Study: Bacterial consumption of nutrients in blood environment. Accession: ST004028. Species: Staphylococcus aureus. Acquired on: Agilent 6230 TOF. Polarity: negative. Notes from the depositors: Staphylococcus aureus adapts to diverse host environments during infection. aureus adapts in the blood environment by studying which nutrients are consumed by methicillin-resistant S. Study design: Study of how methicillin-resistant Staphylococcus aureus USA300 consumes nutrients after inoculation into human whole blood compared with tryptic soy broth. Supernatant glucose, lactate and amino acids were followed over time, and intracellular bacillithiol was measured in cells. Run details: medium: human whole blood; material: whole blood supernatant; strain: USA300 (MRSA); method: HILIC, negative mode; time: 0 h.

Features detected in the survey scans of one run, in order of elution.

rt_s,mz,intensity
107,509.225,2.3e4
107,192.940,2.2e4
107,466.178,2.2e4
107,158.950,2.2e4
107,471.140,2.1e4
107,597.291,1.9e4
107,130.954,1.9e4
107,435.138,1.7e4
107,158.985,1.7e4
107,295.048,1.7e4
107,210.036,1.6e4
107,239.051,1.5e4
107,485.210,1.4e4
107,273.042,1.3e4
107,839.162,1.3e4
107,312.072,1.3e4
107,317.052,1.2e4
107,302.022,1.2e4
107,719.211,1.0e4
107,161.042,1.0e4
108,245.043,4.2e4
108,173.985,3.1e4
108,265.137,2.6e4
108,487.140,2.6e4
108,103.002,2.3e4
108,458.120,2.3e4
108,523.217,1.8e4
108,537.231,1.6e4
108,248.050,1.5e4
108,430.147,1.2e4
108,490.192,1.2e4
108,470.167,1.2e4
108,482.934,1.2e4
108,160.969,1.1e4
108,224.035,1.1e4
108,580.910,1.1e4
109,350.109,3.9e4
109,872.308,3.5e4
109,221.032,3.1e4
109,244.058,2.6e4
109,427.142,2.5e4
109,247.040,2.4e4
109,421.140,2.4e4
109,147.028,2.2e4
109,254.981,1.7e4
109,145.012,1.7e4
109,482.162,1.7e4
109,504.204,1.5e4
109,435.128,1.5e4
109,457.137,1.5e4
109,269.125,1.4e4
109,419.114,1.3e4
109,268.059,1.1e4
110,522.232,3.5e4
110,440.138,3.4e4
110,417.083,3.0e4
110,558.242,2.7e4
110,725.370,2.3e4
110,536.238,1.7e4
110,739.382,1.7e4
110,352.099,1.6e4
110,698.336,1.4e4
110,1058.897,1.1e4
110,680.314,1.1e4
111,544.232,3.4e4
111,711.358,2.9e4
111,557.261,2.8e4
111,294.049,2.7e4
111,780.405,2.0e4
111,321.033,1.9e4
111,146.958,1.9e4
111,794.422,1.4e4
111,324.085,1.4e4
111,349.057,1.3e4
111,441.136,1.3e4
111,644.298,1.1e4
112,583.200,4.1e4
112,683.303,3.8e4
112,602.233,3.6e4
112,700.176,3.4e4
112,741.370,2.7e4
112,684.318,2.3e4
112,766.387,2.2e4
112,298.068,2.2e4
112,303.045,2.0e4
112,358.118,1.9e4
112,585.244,1.8e4
112,603.247,1.6e4
112,436.148,1.4e4
112,713.341,1.4e4
112,617.274,1.4e4
112,470.154,1.3e4
112,657.288,1.3e4
112,728.351,1.3e4
112,643.288,1.2e4
112,745.337,1.2e4
112,473.231,1.1e4
112,731.329,1.1e4
112,645.268,1.1e4
112,782.381,1.0e4
113,485.091,3.8e4
113,543.138,3.3e4
113,566.209,2.9e4
113,530.214,2.3e4
113,344.102,2.3e4
113,146.922,2.1e4
113,613.295,2.1e4
113,472.166,1.9e4
113,755.380,1.9e4
113,475.194,1.8e4
113,402.088,1.7e4
113,321.102,1.4e4
113,588.245,1.4e4
113,601.253,1.4e4
113,531.207,1.1e4
113,759.227,1.1e4
114,483.147,4.0e4
114,389.075,3.7e4
114,573.166,3.4e4
114,907.403,2.9e4
114,616.278,2.5e4
114,630.295,1.8e4
114,468.155,1.8e4
114,116.927,1.7e4
114,597.277,1.4e4
114,810.410,1.0e4
114,756.372,9.8e3
115,670.288,4.0e4
115,279.023,4.0e4
115,765.375,4.0e4
115,769.110,3.5e4
115,369.073,3.4e4
115,779.389,3.2e4
115,329.060,2.7e4
115,571.136,2.7e4
115,351.068,2.6e4
115,582.186,2.4e4
115,439.131,2.1e4
115,360.091,1.8e4
115,502.175,1.8e4
115,751.366,1.8e4
115,412.962,1.7e4
115,672.156,1.6e4
115,791.092,1.5e4
115,762.305,1.5e4
115,725.242,1.5e4
115,420.100,1.2e4
115,767.384,1.1e4
115,373.077,9.7e3
116,323.061,3.9e4
116,469.113,2.8e4
116,521.093,2.6e4
116,334.061,2.1e4
116,793.407,1.9e4
116,686.326,1.6e4
116,280.045,1.2e4
116,889.073,1.2e4
116,324.079,1.1e4
117,543.258,4.1e4
117,387.078,4.0e4
117,152.993,3.3e4
117,607.257,1.5e4
117,608.212,1.5e4
117,322.082,1.4e4
117,422.130,1.1e4
118,425.167,4.1e4
118,449.192,3.9e4
118,165.029,3.9e4
118,222.975,3.2e4
118,250.971,3.1e4
118,260.980,3.1e4
118,189.029,3.1e4
118,258.984,3.0e4
118,402.997,2.5e4
118,503.213,2.5e4
118,244.057,2.0e4
118,530.980,1.9e4
118,309.161,1.7e4
118,263.022,1.7e4
118,306.079,1.6e4
118,509.232,1.5e4
118,352.086,1.3e4
118,295.129,1.2e4
118,488.152,1.2e4
118,254.044,1.1e4
118,323.161,1.1e4
118,283.133,1.1e4
118,984.996,1.0e4
119,254.914,3.1e4
119,451.186,2.7e4
119,771.500,2.4e4
119,537.228,2.0e4
119,158.949,1.9e4
119,471.131,1.7e4
119,105.018,1.7e4
119,353.207,1.7e4
119,133.946,1.7e4
119,158.985,1.6e4
119,94.981,1.5e4
119,272.925,1.5e4
119,259.049,1.4e4
119,256.920,1.4e4
119,252.924,1.4e4
119,611.272,1.3e4
119,118.997,1.2e4
119,128.034,1.2e4
119,635.061,1.0e4
120,495.288,4.0e4
120,487.133,3.6e4
120,289.005,2.9e4
120,501.151,2.8e4
120,214.051,2.8e4
120,265.143,2.7e4
120,261.030,2.7e4
120,463.218,2.6e4
120,806.435,2.4e4
120,212.923,2.2e4
120,103.003,2.0e4
120,785.515,1.9e4
120,221.951,1.9e4
120,180.037,1.9e4
120,159.021,1.7e4
120,549.248,1.6e4
120,107.992,1.6e4
120,352.889,1.6e4
120,473.129,1.5e4
120,363.102,1.5e4
120,496.300,1.5e4
120,130.953,1.4e4
120,213.008,1.3e4
120,531.222,1.3e4
120,140.990,1.2e4
120,737.384,1.1e4
120,137.965,1.1e4
120,538.214,1.1e4
120,757.483,1.0e4
121,112.936,4.1e4
121,417.075,3.0e4
121,828.404,3.0e4
121,606.254,3.0e4
121,461.211,2.5e4
121,707.366,2.4e4
121,842.420,2.3e4
121,391.136,2.2e4
121,721.380,2.0e4
121,254.977,1.9e4
121,588.257,1.8e4
121,711.106,1.6e4
121,212.955,1.5e4
121,615.229,1.5e4
121,712.333,1.4e4
121,814.388,1.4e4
121,752.384,1.3e4
121,579.260,1.2e4
121,504.215,1.2e4
121,171.058,1.2e4
121,372.091,1.0e4
121,100.003,1.0e4
122,727.356,2.8e4
122,694.331,1.1e4
122,586.261,1.0e4
123,697.343,3.4e4
123,587.264,2.8e4
123,540.230,2.3e4
123,685.266,2.0e4
123,669.316,1.6e4
123,913.456,1.2e4
123,303.051,1.1e4
124,695.364,3.8e4
124,400.078,3.7e4
124,614.267,2.8e4
124,550.086,2.7e4
124,683.328,2.3e4
124,566.224,2.2e4
124,666.301,2.1e4
124,680.320,1.8e4
124,713.332,1.6e4
124,510.169,1.6e4
124,232.931,1.4e4
124,330.883,1.3e4
124,295.047,1.1e4
124,418.091,1.1e4
124,782.395,1.1e4
124,657.300,1.1e4
124,699.327,1.1e4
125,171.007,3.9e4
125,820.439,3.8e4
125,649.260,3.7e4
125,352.963,3.1e4
125,638.212,2.8e4
125,154.926,1.7e4
125,652.798,1.6e4
125,455.112,1.6e4
125,899.442,1.6e4
125,447.198,1.5e4
125,686.315,1.3e4
125,709.364,1.2e4
125,463.032,1.2e4
125,481.172,1.2e4
125,394.102,1.2e4
125,199.804,1.0e4
125,768.377,9.8e3
125,728.793,9.3e3
126,365.051,4.0e4
126,596.294,3.9e4
126,917.401,3.1e4
126,216.927,3.1e4
126,510.857,2.9e4
126,434.862,2.8e4
126,428.106,2.3e4
126,624.205,2.1e4
126,154.965,1.6e4
126,499.137,1.5e4
126,538.198,1.4e4
126,640.308,1.4e4
126,549.261,1.3e4
126,668.776,1.0e4
126,747.241,1.0e4
126,570.801,8.4e3
127,318.058,3.5e4
127,584.262,3.0e4
127,336.886,2.5e4
127,294.055,1.8e4
127,597.290,1.7e4
127,554.821,1.5e4
127,548.814,1.4e4
127,612.170,1.3e4
127,646.791,1.2e4
127,750.774,1.2e4
127,578.205,1.1e4
127,471.123,1.0e4
127,797.443,9.6e3
127,511.150,9.6e3
128,368.087,4.2e4
128,292.063,3.8e4
128,546.271,3.7e4
128,532.840,3.5e4
128,630.816,2.9e4
128,323.031,2.7e4
128,278.980,2.7e4
128,518.238,2.0e4
128,380.085,1.7e4
128,436.154,1.6e4
128,428.856,1.6e4
128,625.239,1.4e4
128,873.193,1.4e4
128,456.844,1.1e4
128,280.039,1.1e4
128,336.987,9.2e3
129,572.007,2.0e4
129,669.987,1.9e4
129,474.030,1.4e4
129,509.233,1.4e4
129,526.831,1.1e4
129,525.174,1.1e4
129,389.070,1.0e4
129,672.183,9.1e3
129,564.197,9.0e3
129,111.857,7.6e3
129,237.897,7.5e3
130,196.943,3.6e4
130,469.110,2.8e4
130,370.070,2.5e4
130,608.207,2.0e4
130,334.993,2.0e4
130,482.062,1.6e4
130,416.044,1.4e4
130,412.129,1.1e4
130,268.985,1.0e4
130,450.837,1.0e4
130,421.134,9.7e3
130,789.947,7.2e3
131,294.926,3.5e4
131,442.018,3.3e4
131,504.052,2.7e4
131,621.160,2.4e4
131,533.261,2.3e4
131,602.214,2.2e4
131,595.272,2.2e4
131,146.922,2.1e4
131,535.238,2.1e4
131,495.250,2.0e4
131,352.887,1.8e4
131,560.279,1.7e4
131,344.048,1.6e4
131,435.033,1.6e4
131,253.004,1.3e4
131,309.158,1.2e4
131,1017.973,1.1e4
131,334.882,1.1e4
131,751.385,1.0e4
131,539.993,9.2e3
131,813.221,8.7e3
131,784.329,8.3e3
131,609.232,7.4e3
132,667.238,3.4e4
132,690.216,3.3e4
132,133.925,2.4e4
132,451.191,2.3e4
132,343.023,1.8e4
